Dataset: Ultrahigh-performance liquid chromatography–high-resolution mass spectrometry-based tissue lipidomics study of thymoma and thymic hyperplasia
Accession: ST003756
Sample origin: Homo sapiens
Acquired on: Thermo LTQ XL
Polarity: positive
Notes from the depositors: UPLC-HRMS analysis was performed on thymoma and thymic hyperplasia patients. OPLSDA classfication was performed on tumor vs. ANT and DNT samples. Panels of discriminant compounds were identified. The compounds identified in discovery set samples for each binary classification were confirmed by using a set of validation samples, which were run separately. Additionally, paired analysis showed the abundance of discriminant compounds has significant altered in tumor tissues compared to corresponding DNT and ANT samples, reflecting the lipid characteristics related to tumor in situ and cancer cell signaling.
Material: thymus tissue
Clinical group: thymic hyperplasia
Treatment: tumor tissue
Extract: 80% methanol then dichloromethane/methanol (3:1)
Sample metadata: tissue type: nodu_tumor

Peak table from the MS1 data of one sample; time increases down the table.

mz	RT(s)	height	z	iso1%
618.095	987	4.5e3	-	-
228.989	987	3.7e3	-	-
432.236	987	3.6e3	-	-
891.680	988	9.2e3	1	62
304.299	988	5.6e3	-	-
912.790	988	4.5e3	-	-
792.726	988	4.3e3	-	-
706.705	988	4.0e3	-	-
941.796	988	3.3e3	-	-
914.775	989	4.1e3	1	51
150.112	989	3.5e3	-	-
754.689	990	4.1e4	1	55
196.794	990	1.0e4	-	-
794.740	990	6.8e3	-	-
849.835	990	4.5e3	-	-
785.660	990	4.2e3	1	49
728.655	990	3.8e3	-	-
780.726	990	3.5e3	-	-
712.678	990	3.4e3	-	-
700.625	990	3.1e3	-	-
804.777	991	5.8e3	1	57
738.694	991	3.5e3	-	-
180.080	991	3.2e3	-	-
182.165	992	3.4e3	-	-
125.070	992	3.2e3	-	-
172.152	992	3.2e3	-	-
912.798	993	4.3e4	1	63
121.124	993	4.4e3	-	-
889.722	993	3.8e3	-	-
105.424	994	5.4e3	-	-
953.753	994	4.9e3	-	-
812.680	994	4.3e3	1	70
943.709	994	4.2e3	1	65
811.675	994	4.1e3	-	-
105.648	995	1.7e4	-	-
927.737	995	8.7e3	1	76
910.781	995	6.5e3	1	59
1140.933	995	5.0e3	1	69
1166.952	995	4.2e3	1	72
102.533	996	3.4e4	-	-
102.645	996	1.9e4	-	-
925.777	996	6.2e3	-	-
174.127	996	3.3e3	-	-
752.747	996	3.1e3	-	-
1142.362	998	1.7e4	1	112
825.691	998	1.0e4	1	69
851.778	998	7.5e3	-	-
1171.395	998	6.0e3	1	61
851.708	999	2.5e4	1	51
867.683	999	9.3e3	-	-
841.668	999	3.9e3	-	-
196.792	1001	2.1e4	-	-
898.668	1001	1.5e4	1	59
873.661	1001	1.0e4	-	-
955.847	1002	2.1e4	1	37
847.785	1002	2.0e4	-	-
899.886	1002	1.6e4	-	-
873.841	1002	1.5e4	-	-
198.692	1002	1.1e4	-	-
950.793	1002	1.1e4	-	-
221.411	1002	8.2e3	-	-
873.921	1002	7.9e3	-	-
104.114	1002	7.5e3	-	-
196.714	1002	6.7e3	-	-
487.038	1002	5.3e3	-	-
131.117	1002	4.1e3	-	-
853.713	1002	4.0e3	-	-
899.746	1003	6.2e4	1	63
903.736	1003	6.1e4	1	66
899.827	1003	5.3e4	1	58
196.795	1003	3.5e4	-	-
902.825	1003	3.1e4	-	-
283.741	1003	2.9e4	-	-
899.732	1003	2.6e4	1	78
218.195	1003	2.6e4	2	25
224.699	1003	2.4e4	2	44
198.687	1003	2.4e4	-	-
846.801	1003	1.8e4	-	-
898.582	1003	1.4e4	3	96
218.446	1003	1.4e4	-	-
429.229	1003	1.3e4	-	-
618.089	1003	1.1e4	-	-
982.875	1003	1.0e4	-	-
965.761	1003	9.9e3	-	-
198.684	1003	9.4e3	-	-
900.724	1003	8.9e3	-	-
1142.263	1003	8.8e3	-	-
211.691	1003	7.9e3	-	-
942.809	1003	7.7e3	-	-
855.734	1003	7.5e3	-	-
196.876	1003	6.8e3	-	-
315.353	1003	6.1e3	-	-
384.334	1003	4.2e3	-	-
876.777	1004	4.1e4	-	-
875.804	1004	2.7e4	-	-
873.690	1004	2.2e4	-	-
198.689	1004	1.9e4	-	-
224.949	1004	1.4e4	-	-
794.746	1004	1.4e4	-	-
797.726	1004	1.2e4	-	-
